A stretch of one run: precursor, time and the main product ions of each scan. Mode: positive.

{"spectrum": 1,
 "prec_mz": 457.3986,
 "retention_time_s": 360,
 "mz_array": [457.3967,439.3885,398.3257,380.3256,380.2754,363.2243,354.3431,334.3155,309.1660,287.0366,284.2729,253.2594,249.1060,240.9484,229.1420,217.1490,213.0928,212.1322,187.1549,158.0783,147.0799,143.0471,140.1040,129.0549,116.0686,102.0601,98.1016,95.0107],
 "intensity_array": [100,5,41,30,11,5,6,7,5,9,5,6,7,8,8,6,7,5,10,23,6,7,8,8,64,6,5,9]}

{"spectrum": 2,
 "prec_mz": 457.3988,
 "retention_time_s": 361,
 "mz_array": [457.3959,454.3375,403.8373,399.3228,398.3559,398.3213,380.3077,354.3311,353.9314,341.2376,336.3028,334.3002,308.2871,247.2386,229.1439,226.2862,211.1310,201.1185,188.9777,158.0779,140.0660,124.0766,121.0938,119.0482,116.0674,112.0733,111.0467,97.0993],
 "intensity_array": [100,7,6,9,10,12,15,8,6,7,9,16,7,7,11,10,8,9,9,13,8,6,13,9,40,25,11,10]}

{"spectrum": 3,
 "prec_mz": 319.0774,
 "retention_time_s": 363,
 "mz_array": [301.2154,293.2022,291.1609,287.0917,259.0411,255.1269,252.9458,248.8868,245.1451,243.1212,237.0721,228.8332,191.0155,185.1296,173.1359,167.1359,156.0623,155.0589,150.8956,147.0239,145.0614,143.0907,129.0629,128.0598,127.0522,123.1123,110.9701,103.0555],
 "intensity_array": [4,7,4,7,4,4,5,4,4,4,5,3,15,6,7,5,16,100,3,4,11,5,4,28,39,5,5,5]}

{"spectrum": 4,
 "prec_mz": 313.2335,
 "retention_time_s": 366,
 "mz_array": [313.2301,310.2946,295.1154,295.0823,272.8824,268.2620,217.1356,199.1162,178.0663,149.0552,131.0118],
 "intensity_array": [100,7,10,26,9,9,11,11,12,12,14]}

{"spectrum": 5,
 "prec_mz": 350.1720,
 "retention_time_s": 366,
 "mz_array": [330.1530,329.9604,307.0918,291.1933,256.1475,255.1461,247.9203,226.0936,207.1177,196.8960,194.9036,184.0748,175.1431,162.0638,139.1168,138.0466,136.0500,135.0874,130.1540,124.1103,123.1128,122.0807,115.0470],
 "intensity_array": [14,8,9,8,12,9,9,12,8,17,13,9,11,9,4,40,100,11,17,21,32,14,18]}

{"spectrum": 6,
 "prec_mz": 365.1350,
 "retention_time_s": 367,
 "mz_array": [360.2454,341.2379,325.1140,319.2281,319.0964,284.2910,277.1375,264.1376,246.1266,243.2103,229.1140,205.1049,201.0915,197.0433,177.1059,164.0775,161.1341,138.1334,105.0294,95.0863],
 "intensity_array": [100,66,36,39,34,45,49,47,47,42,49,27,41,54,16,24,52,48,48,53]}

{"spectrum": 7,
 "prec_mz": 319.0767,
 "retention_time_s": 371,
 "mz_array": [275.1228,239.1163,220.0732,203.1098,202.1075,191.1589,191.0182,186.0965,165.0044,157.0542,156.1718,156.0604,155.1080,155.0938,155.0603,149.0949,145.0620,133.1003,127.0521,126.0469,123.1198],
 "intensity_array": [5,6,4,4,10,2,8,9,5,5,4,11,4,5,100,6,12,4,37,7,8]}

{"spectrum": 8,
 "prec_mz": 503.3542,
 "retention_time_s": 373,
 "mz_array": [503.3545,500.8968,480.0478,461.1542,427.2504,417.1491,416.3089,410.2260,397.2224,395.1776,374.2323,327.2856,321.1644,305.0773,281.0394,276.1269,275.1192,273.1214,252.2319,239.1020,221.0800,192.9476,191.2043,178.8837,142.0576,132.9866,119.0473,107.0843],
 "intensity_array": [100,6,5,5,4,4,3,3,6,4,5,6,8,8,8,3,12,6,8,7,7,6,9,5,7,6,4,6]}

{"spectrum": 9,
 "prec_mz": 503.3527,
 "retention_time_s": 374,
 "mz_array": [503.3548,498.1553,413.0395,403.1106,385.0849,331.1251,326.0112,321.9886,298.1082,277.0996,254.9728,191.1796,191.0045,175.9551,174.9317,164.0381,162.0953,126.9659,125.1296],
 "intensity_array": [100,12,8,4,8,6,10,8,6,9,8,10,6,6,7,11,6,9,10]}

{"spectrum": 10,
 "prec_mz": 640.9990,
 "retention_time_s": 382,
 "mz_array": [641.0064,639.4203,638.3099,637.3199,625.3093,614.3274,602.0256,601.1926,599.4020,537.3019,537.0471,536.9504,531.2042,527.0814,522.9979,509.2003,505.0921,477.9901,463.3484,417.2557,406.9324,387.2068,382.9312,348.9943,283.1585,227.1840,160.0814],
 "intensity_array": [66,26,25,26,15,20,100,24,23,23,20,17,14,12,35,21,22,36,37,30,17,25,47,29,26,25,35]}

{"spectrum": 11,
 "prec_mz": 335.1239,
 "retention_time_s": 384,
 "mz_array": [318.2128,317.1708,275.1898,261.1623,253.1170,238.9255,236.2871,230.8900,224.1145,223.1105,222.1098,219.0754,179.1392,167.1026,167.0401,149.1296,147.9894],
 "intensity_array": [9,11,10,9,10,9,6,12,23,100,18,10,5,9,10,9,5]}

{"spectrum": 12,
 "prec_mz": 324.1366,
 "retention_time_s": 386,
 "mz_array": [324.1367,308.2926,306.1587,300.1988,293.1251,282.1563,280.3086,280.1599,276.1714,275.1523,271.1645,262.1854,257.1378,247.1416,239.1515,239.1135,233.0724,231.2308,228.9841,197.8903,166.0241,151.1490,148.0711,140.9074,117.9935,105.0627],
 "intensity_array": [100,9,5,8,4,4,4,9,6,10,4,10,8,6,7,6,6,6,6,7,3,8,7,4,6,4]}

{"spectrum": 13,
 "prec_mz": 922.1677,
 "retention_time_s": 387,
 "mz_array": [885.9900,879.1937,846.4100,833.0538,810.3533,751.9253,722.6738,666.8904,644.0242,639.1732,629.1279,622.0331,573.0923,533.2078,531.1613,507.7935,448.2093,420.1270,367.2126,355.3160,342.1731,323.1874,302.1165,301.1450,256.9629,255.2367,245.0846,119.0935],
 "intensity_array": [8,6,7,7,7,7,6,6,21,6,7,7,11,6,6,8,7,8,7,7,7,7,16,100,6,14,7,9]}

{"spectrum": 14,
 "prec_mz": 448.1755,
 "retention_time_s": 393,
 "mz_array": [448.1773,407.1860,406.1967,406.1552,405.1899,404.1857,378.9068,350.1193,347.1628,341.1786,341.1136,308.1902,307.1406,247.1171,233.0445,232.0388,217.0107,199.0842,179.0117,157.0800,157.0131,155.0120,154.9941,154.0159,149.0716,126.0698,119.0477,113.9631],
 "intensity_array": [23,4,6,4,23,100,4,5,4,5,4,3,3,4,4,6,6,6,8,5,3,5,5,6,4,5,4,3]}

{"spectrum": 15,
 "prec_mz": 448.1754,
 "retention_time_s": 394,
 "mz_array": [448.1737,411.3543,407.2017,406.2197,406.1847,405.1915,404.3633,404.1851,403.3156,402.2684,387.1169,334.1192,308.2875,297.1407,283.0549,275.1662,273.1448,232.0393,230.8465,230.0693,225.1389,213.9928,195.1434,193.1333,173.0814,163.0194,105.0723,102.0527],
 "intensity_array": [29,3,3,4,3,17,3,100,4,3,3,5,4,4,4,4,3,3,4,3,3,4,4,5,5,3,4,6]}

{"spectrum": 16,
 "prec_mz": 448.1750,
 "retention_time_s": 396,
 "mz_array": [448.1787,445.2348,405.1903,404.1884,404.1020,392.2047,377.1933,362.0504,359.1212,341.2342,315.1938,312.2844,301.1829,299.1491,288.0686,277.1915,276.0234,271.1076,251.0541,246.8065,232.0356,215.0658,204.8791,197.0207,181.0077,173.0837,155.0888,155.0698],
 "intensity_array": [100,2,11,46,3,2,2,4,2,4,2,3,2,3,5,2,4,4,3,2,6,4,4,3,4,3,4,4]}

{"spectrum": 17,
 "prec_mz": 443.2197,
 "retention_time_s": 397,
 "mz_array": [383.2358,383.2000,382.2019,290.0673,275.1591,272.0602,264.1722,254.1693,254.0070,245.1285,229.0764,228.0624,211.0712,210.0584,209.9894,209.1109,198.0590,195.2340,175.1303,156.0365,155.0150,133.0977,127.1509,126.0493,119.0590,115.0006,109.0558,100.0392],
 "intensity_array": [10,8,30,7,7,44,10,8,9,8,9,12,7,19,8,7,8,7,10,9,100,8,16,8,20,9,10,14]}

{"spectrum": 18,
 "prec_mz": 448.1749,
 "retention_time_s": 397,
 "mz_array": [448.1779,445.2699,444.2446,423.6647,406.1871,405.1898,404.1847,394.0827,359.2426,358.7238,334.1233,284.2196,267.1529,265.1286,248.1320,237.1306,232.0470,211.0601,189.1611,177.1138,160.1249,157.0862,151.1396,138.0307,133.0970,131.0447,117.0735,107.0879],
 "intensity_array": [100,2,2,3,12,11,75,3,2,2,2,2,2,2,2,3,3,4,2,5,3,3,4,4,3,2,3,4]}

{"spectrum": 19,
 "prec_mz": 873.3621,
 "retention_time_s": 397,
 "mz_array": [451.1803,450.1758,449.1780,448.1740,406.1799,405.1920,404.1839],
 "intensity_array": [3,6,20,100,1,4,18]}

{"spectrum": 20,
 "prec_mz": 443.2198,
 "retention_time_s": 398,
 "mz_array": [427.3534,393.1944,382.2075,364.2110,291.6796,287.2152,273.0586,272.0547,236.1295,228.0697,224.9449,210.0585,208.1042,205.0788,186.0393,185.1311,173.1295,172.0460,164.0812,157.0109,156.0206,155.0164,141.9827,121.0620,119.0578,103.0534,102.0888,100.0408],
 "intensity_array": [6,5,14,7,5,5,7,17,4,14,5,16,4,6,8,7,6,10,5,6,10,100,6,5,18,5,7,6]}

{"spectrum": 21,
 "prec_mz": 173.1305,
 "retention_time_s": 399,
 "mz_array": [173.1341,158.1033,155.0572,143.0842,132.0847,131.1174,131.0845,129.0686,117.0660,116.0594],
 "intensity_array": [17,4,6,5,8,5,100,15,6,8]}

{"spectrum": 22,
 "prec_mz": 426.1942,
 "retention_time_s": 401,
 "mz_array": [397.1769,393.1929,393.1263,382.1727,377.1832,375.1638,357.1748,343.1537,339.1632,324.3225,302.0603,274.0604,273.0594,272.0535,264.0181,256.0605,210.0587,184.0512,179.0856,172.0439,156.0558,156.0172,155.0448,155.0146,120.0607,119.0570,107.0466,100.0417],
 "intensity_array": [10,11,9,9,11,14,11,14,17,26,14,9,12,27,10,10,14,15,9,17,9,25,12,100,8,22,12,10]}

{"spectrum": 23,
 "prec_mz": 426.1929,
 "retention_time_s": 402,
 "mz_array": [411.1919,393.1920,387.3215,385.1634,383.2431,382.2025,357.1766,324.3337,273.0579,272.0584,254.1830,246.1088,234.1200,230.0679,218.1133,215.8473,211.1251,210.0526,208.1308,198.0672,178.9975,175.0920,156.0191,155.0135,119.0590,117.0684,107.0498,100.0370],
 "intensity_array": [9,14,8,12,28,15,17,30,19,41,30,11,9,8,11,12,10,20,8,9,8,12,19,100,28,15,15,14]}

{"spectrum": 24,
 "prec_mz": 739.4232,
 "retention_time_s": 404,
 "mz_array": [739.4243,719.3052,715.8129,655.2381,647.8788,586.7599,513.7715,498.2801,478.6579,449.1872,448.1752,417.9879,404.1811,331.6777,326.2688,316.1502,316.0795,315.1482,307.1037,304.1270,284.2744,283.2582,282.1234,204.8849,195.0050,183.1206,117.0895,100.0462],
 "intensity_array": [100,7,9,6,5,5,8,6,9,18,36,10,11,9,6,8,6,6,8,6,7,23,7,6,6,10,8,8]}

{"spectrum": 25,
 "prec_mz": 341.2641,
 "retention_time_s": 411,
 "mz_array": [341.2681,339.2128,331.2180,325.2162,322.2755,318.2027,302.1448,258.9221,235.1046,195.0357,194.9139,193.1445,192.1459,191.1417,191.1043,176.1212,167.9907,154.0709,132.0496,108.0596],
 "intensity_array": [23,3,3,3,3,4,3,2,2,2,1,9,15,100,3,4,3,3,5,6]}

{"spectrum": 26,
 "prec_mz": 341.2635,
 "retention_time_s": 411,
 "mz_array": [341.2591,326.2228,325.2195,283.2920,271.1230,256.2440,245.0282,240.2301,227.1379,223.1007,193.1429,192.1404,191.1411,182.1143,175.1078,168.9900,167.9888,138.0998,135.1160,135.0116,105.0227],
 "intensity_array": [27,8,14,7,6,9,6,8,5,10,9,7,100,9,6,10,23,10,14,8,10]}

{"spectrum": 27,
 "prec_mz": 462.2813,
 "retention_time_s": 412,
 "mz_array": [462.2812,418.1989,402.2548,394.1915,376.2629,371.2486,363.0634,357.2027,350.1583,337.1529,291.1281,290.2224,290.1377,290.1123,247.9986,226.1407,218.1996,217.0077,209.1335,208.1326,181.1149,167.9873,164.1390,163.1098,140.0710,133.0917,131.0791,122.1354],
 "intensity_array": [100,15,47,15,11,10,16,12,22,11,16,17,13,13,13,27,12,11,19,25,27,10,14,11,14,13,14,20]}

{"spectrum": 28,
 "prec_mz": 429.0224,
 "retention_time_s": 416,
 "mz_array": [417.9583,376.1472,369.1809,359.1884,359.1049,311.2946,266.0251,264.0303,263.1077,263.0368,262.0343,261.9653,237.0496,236.0655,234.0384,219.0753,218.9413,200.0510,173.0273,170.0118,169.9861,168.9954,167.9903,166.9822,150.0334,146.0639,116.9795,95.0415],
 "intensity_array": [2,1,2,2,1,2,1,9,2,19,100,2,1,1,12,2,2,1,2,2,4,7,66,7,2,3,2,3]}

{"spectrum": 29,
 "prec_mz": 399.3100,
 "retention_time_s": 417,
 "mz_array": [399.3082,377.1476,375.1420,357.1455,355.9846,343.2131,336.2694,331.2651,324.2030,319.3204,316.9347,315.1842,296.9760,291.9575,274.1811,257.2303,253.1730,206.0305,205.1941,200.1249,196.0284,177.1614,177.1217,177.0698,137.9899,108.0744,107.0840,105.0711],
 "intensity_array": [100,6,5,6,6,5,8,6,7,6,6,6,7,7,7,7,6,6,7,6,8,8,8,5,6,5,8,12]}

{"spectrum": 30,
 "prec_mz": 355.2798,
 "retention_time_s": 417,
 "mz_array": [355.2819,322.1129,305.0991,303.0636,302.0506,300.0476,221.0961,208.1373,207.0857,206.0054,202.0644,190.1322,171.1133,167.9956,137.1138,136.1069,134.0919,133.0642,129.1105,121.0677,115.0605,95.0827],
 "intensity_array": [100,11,8,3,8,16,6,14,9,3,8,8,5,14,8,7,11,16,12,7,11,9]}

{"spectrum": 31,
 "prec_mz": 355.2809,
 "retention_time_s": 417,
 "mz_array": [355.2830,321.0927,313.2912,300.0551,279.2009,279.1731,277.0331,267.0581,266.0681,265.0627,250.1671,239.9375,207.9646,206.0084,190.1178,182.1161,180.1030,151.0243,147.0826,139.0918,135.0761,133.0646,133.0387,132.0546,123.0642,111.0627,109.1075,105.0688],
 "intensity_array": [100,14,7,23,10,10,10,12,7,10,10,9,11,12,8,10,13,7,11,10,11,28,9,13,11,10,14,17]}

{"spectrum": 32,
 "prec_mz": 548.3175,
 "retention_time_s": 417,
 "mz_array": [548.3112,546.3837,545.4085,511.3143,489.2903,488.2997,475.2785,462.2295,429.2807,428.2820,350.1424,312.1727,302.1258,295.1738,294.1664,276.1594,256.0977,255.1265,251.1300,235.1517,234.1466,217.1434,206.1557,205.0956,200.8548,189.1306,133.0615,98.0739],
 "intensity_array": [100,12,13,15,13,33,12,12,15,24,13,12,14,12,13,14,14,16,17,28,45,15,18,13,13,14,12,25]}

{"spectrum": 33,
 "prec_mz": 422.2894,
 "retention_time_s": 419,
 "mz_array": [422.2924,419.2196,395.9531,363.1035,355.3818,341.2168,341.1742,337.2160,313.1792,304.9740,251.1480,250.1415,225.0953,213.0896,209.1147,192.1077,191.0991,167.9928,164.0709,164.0354,154.0527,153.0991,148.1125,147.1161,143.0771,125.0545,124.0101,121.0990],
 "intensity_array": [36,8,9,8,9,7,18,13,8,9,8,100,6,9,32,14,13,6,9,9,14,10,10,7,6,6,8,9]}

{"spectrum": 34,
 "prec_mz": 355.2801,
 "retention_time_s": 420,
 "mz_array": [355.2832,353.0745,336.3195,295.1579,277.0866,255.1506,255.1253,193.0953,181.1219,171.0835,169.1355,169.0983,167.9893,154.1238,121.0636,111.0588,99.0617],
 "intensity_array": [100,11,5,8,10,6,11,7,8,9,8,12,9,8,6,4,11]}

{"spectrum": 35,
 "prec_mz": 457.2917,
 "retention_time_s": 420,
 "mz_array": [457.2943,417.2613,402.4771,399.1254,397.2207,395.2672,389.2122,380.2032,357.2377,331.1662,292.9227,291.0624,286.2505,255.0710,243.1339,240.1777,226.1411,225.0768,209.1062,208.1339,204.1014,190.1231,177.1658,163.1299,163.1076,162.1227,155.0225,127.0307],
 "intensity_array": [100,11,8,8,12,9,12,13,10,9,9,9,14,11,15,6,11,6,10,24,9,29,16,10,12,13,11,11]}

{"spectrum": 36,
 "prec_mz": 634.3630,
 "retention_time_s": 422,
 "mz_array": [575.3328,574.3264,574.2755,516.3243,515.3167,514.3247,507.0714,502.9929,419.2120,399.0531,377.2192,347.1978,338.2276,338.2074,329.1698,327.2263,313.1045,303.1814,278.1674,261.1572,260.1612,257.2272,218.0618,216.1633,189.0117,177.1030,131.0782,109.0991],
 "intensity_array": [36,100,28,26,38,25,24,23,26,31,29,24,36,33,97,32,27,22,73,23,61,23,27,34,24,21,26,24]}

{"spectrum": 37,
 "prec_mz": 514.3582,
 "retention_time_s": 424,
 "mz_array": [512.2079,511.2079,511.1135,506.3556,506.3311,457.2906,447.2853,431.2743,425.2997,392.1505,391.1672,389.2471,382.1835,359.1867,342.2151,331.2091,314.1923,309.1719,284.0492,268.1950,255.1481,233.1758,197.0421,176.1387,175.1302,166.9799,119.0822,117.0880],
 "intensity_array": [52,100,8,5,6,7,16,6,5,7,6,21,6,7,9,16,19,5,10,6,6,5,6,10,7,7,8,9]}

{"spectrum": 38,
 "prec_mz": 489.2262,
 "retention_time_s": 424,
 "mz_array": [487.4115,487.3602,378.1902,370.2242,363.1140,352.2574,338.3996,331.0118,327.2299,298.1153,286.9807,257.2264,249.1170,241.1702,228.0047,210.9629,207.1160,203.1008,172.1034,134.1011,130.0519,129.0506,129.0217,125.0835,122.0724,119.0445,111.0427,105.0682],
 "intensity_array": [8,34,9,14,8,8,12,10,7,10,9,10,25,9,9,8,11,9,12,8,11,13,9,8,10,10,11,100]}

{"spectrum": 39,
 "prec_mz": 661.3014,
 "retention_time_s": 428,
 "mz_array": [661.3026,641.3082,633.3163,632.3054,605.2419,601.3440,578.2402,560.0757,487.2437,456.1454,455.1353,430.2449,427.1810,379.3137,377.1648,376.2543,369.1709,363.1936,356.2317,348.1979,338.2247,311.2849,307.2368,301.0412,269.1356,267.1412,185.0779,136.0642],
 "intensity_array": [100,5,8,5,17,7,6,7,5,6,26,5,6,5,8,5,9,6,6,8,7,5,8,8,5,5,6,7]}

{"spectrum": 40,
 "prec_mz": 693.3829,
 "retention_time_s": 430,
 "mz_array": [693.3820,668.4141,628.3045,574.3529,570.3403,557.3414,552.5163,551.3261,549.4877,503.2033,435.0807,413.2636,393.3363,371.0270,312.2939,311.2973,300.2740,283.2552,272.1151,258.1478,247.2223,240.9594,222.1374,209.1199,158.0844,157.1185,119.0827,102.0654],
 "intensity_array": [100,5,4,5,5,4,3,4,6,4,4,7,5,4,5,9,6,8,4,4,3,4,5,7,3,5,4,7]}

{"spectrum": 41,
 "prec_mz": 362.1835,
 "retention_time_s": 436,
 "mz_array": [362.1819,360.3673,338.7191,332.0849,331.0771,314.0502,313.1440,312.1419,304.1187,303.1108,298.1597,285.1040,283.2752,267.0843,257.1224,250.0855,248.1161,226.1252,225.0217,216.0731,207.0796,203.0194,167.0045,157.0537,141.0227,123.1113],
 "intensity_array": [100,7,4,5,7,4,6,13,4,5,16,19,4,17,17,5,5,7,4,4,9,4,6,6,3,7]}

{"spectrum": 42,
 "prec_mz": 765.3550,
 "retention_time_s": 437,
 "mz_array": [765.3656,763.3638,762.3286,761.3710,709.4068,708.4918,708.3999,707.5703,707.4958,707.3970,705.4807,705.3301,700.3542,667.6254,639.1565,550.3727,536.2415,533.3039,529.4000,493.2728,452.1221,377.2011,339.1806,285.1013,198.9766,186.0987,149.0885,116.0432],
 "intensity_array": [3,2,4,1,10,2,42,2,3,100,1,1,1,1,1,1,1,1,1,1,1,1,1,2,1,1,2,1]}

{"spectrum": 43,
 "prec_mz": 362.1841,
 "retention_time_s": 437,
 "mz_array": [362.1820,360.3514,331.0729,312.1248,303.1301,303.0959,302.1905,298.1520,294.1737,285.0971,270.0401,269.0369,267.0846,257.1191,250.1152,248.1127,245.2256,220.1809,217.1145,216.0757,207.0753,192.1430,185.0168,175.0623,174.1295,123.0079,121.0982],
 "intensity_array": [100,6,5,4,6,4,3,13,3,6,5,5,8,17,6,16,5,7,4,8,6,6,6,5,7,5,4]}

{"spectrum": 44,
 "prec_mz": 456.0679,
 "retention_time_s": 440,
 "mz_array": [453.2505,313.2058,312.9875,292.0821,291.0746,290.0825,289.0809,273.0593,272.0514,257.1078,256.0966,255.0957,228.0822,208.9993,208.0111,207.0033,191.9918,182.0075,180.9981,179.9916,176.0366,167.9913,154.0669,148.0200,140.0534,136.0180,122.0966,96.0792],
 "intensity_array": [3,4,6,4,3,33,100,7,22,6,14,23,5,11,13,79,16,13,13,25,7,14,7,17,7,8,5,4]}

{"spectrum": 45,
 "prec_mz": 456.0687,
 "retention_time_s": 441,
 "mz_array": [362.2282,312.9865,291.0857,290.0878,289.0819,273.0551,272.0520,259.0764,257.1074,256.1012,255.0957,223.1249,209.0124,208.0108,207.0018,191.8932,182.0101,181.9707,181.0034,179.9916,175.0185,167.9918,161.1682,154.0767,150.0334,148.1154,129.1010,122.0925],
 "intensity_array": [6,10,17,19,100,5,22,5,21,5,22,6,5,14,75,7,12,8,14,15,7,7,6,5,9,5,5,5]}

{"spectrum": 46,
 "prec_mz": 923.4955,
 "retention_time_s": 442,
 "mz_array": [923.4977,920.6221,919.6072,904.5642,903.5607,865.4609,863.4385,807.3857,803.4254,768.4821,700.4918,689.8513,642.0023,595.1761,593.1249,466.2179,460.9740,424.1862,419.7011,353.2679,348.1393,339.1908,338.1881,297.0284,204.0998,192.0433,177.0552,173.0780],
 "intensity_array": [100,1,1,1,1,1,1,1,1,1,1,1,2,1,1,1,1,1,1,2,1,1,1,2,1,1,1,1]}

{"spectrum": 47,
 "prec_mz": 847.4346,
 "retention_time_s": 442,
 "mz_array": [847.4360,845.5881,844.6210,814.5894,787.5103,724.4033,720.4381,676.2651,675.2858,551.5038,485.0345,470.1717,457.2693,453.2985,443.7444,436.9700,425.1843,398.3120,350.7667,308.1045,287.0952,277.1375,222.1299,201.1618,166.0828,111.1136,106.9648,99.0764],
 "intensity_array": [100,3,2,3,4,2,3,3,3,4,3,3,2,3,3,3,3,4,3,3,3,3,3,3,4,2,3,3]}

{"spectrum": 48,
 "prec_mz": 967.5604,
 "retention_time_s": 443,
 "mz_array": [967.5541,961.9055,847.4378,625.4844,612.4033,599.5842,599.4927,574.4799,563.5052,559.2782,529.0244,520.2455,518.1499,514.3165,510.1917,463.2534,430.3109,427.7364,381.2965,377.3179,369.2007,349.2642,293.1631,280.2589,279.2345,239.1447,231.1281,163.0557],
 "intensity_array": [100,6,10,7,8,7,6,5,6,9,5,6,5,5,6,6,7,7,6,5,6,7,7,9,6,8,5,7]}

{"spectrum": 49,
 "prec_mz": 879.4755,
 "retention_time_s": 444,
 "mz_array": [879.4727,877.5435,877.3500,858.5024,844.4863,843.5194,818.4075,808.1710,776.9124,634.5668,628.4868,621.3711,597.2309,593.5366,563.2568,552.5428,551.1129,545.0095,540.1725,538.2922,509.2663,495.3054,451.2618,434.0830,377.1994,343.2144,336.9265,271.2029],
 "intensity_array": [100,6,6,5,5,5,6,5,6,10,7,7,5,5,5,5,6,6,6,5,5,5,19,5,5,5,5,6]}

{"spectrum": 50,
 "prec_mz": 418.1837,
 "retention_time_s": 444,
 "mz_array": [418.1843,415.3942,349.2083,344.9969,332.1366,317.1956,290.0854,286.0719,284.1376,269.0849,268.0801,257.1790,252.1535,240.0890,232.1671,229.0003,193.0083,192.1536,191.1419,178.1212,172.1113,163.1539,161.0934,159.0802,152.8919],
 "intensity_array": [77,6,7,10,7,5,8,5,4,6,34,5,10,5,7,3,3,14,100,8,6,8,8,7,7]}

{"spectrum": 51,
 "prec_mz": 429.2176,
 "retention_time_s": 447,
 "mz_array": [429.2143,408.2448,362.1997,346.2669,339.1307,331.1935,329.0682,315.1385,312.1214,301.0780,291.2039,253.1472,232.0977,225.1278,224.1060,223.0929,199.1029,193.0732,191.1437,184.0661,179.1145,179.0628,145.0457,135.0753,123.1145,106.0698,105.0701,97.1048],
 "intensity_array": [100,9,9,10,10,10,28,11,10,15,11,11,17,9,16,37,10,22,23,35,13,11,10,10,10,9,9,17]}

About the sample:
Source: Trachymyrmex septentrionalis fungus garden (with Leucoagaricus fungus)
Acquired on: maXis
Sample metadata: health: healthy; setting: North Carolina (colony collection site); material: fungus garden; latitude and longitude as deposited: 34.41 N, 78.98 W; method: UPLC C18 reversed phase, maXis Q-TOF, ESI positive; extract: dichloromethane-methanol 2:1
Project: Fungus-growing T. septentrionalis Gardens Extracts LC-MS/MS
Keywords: Trachymyrmex septentrionalis
MassIVE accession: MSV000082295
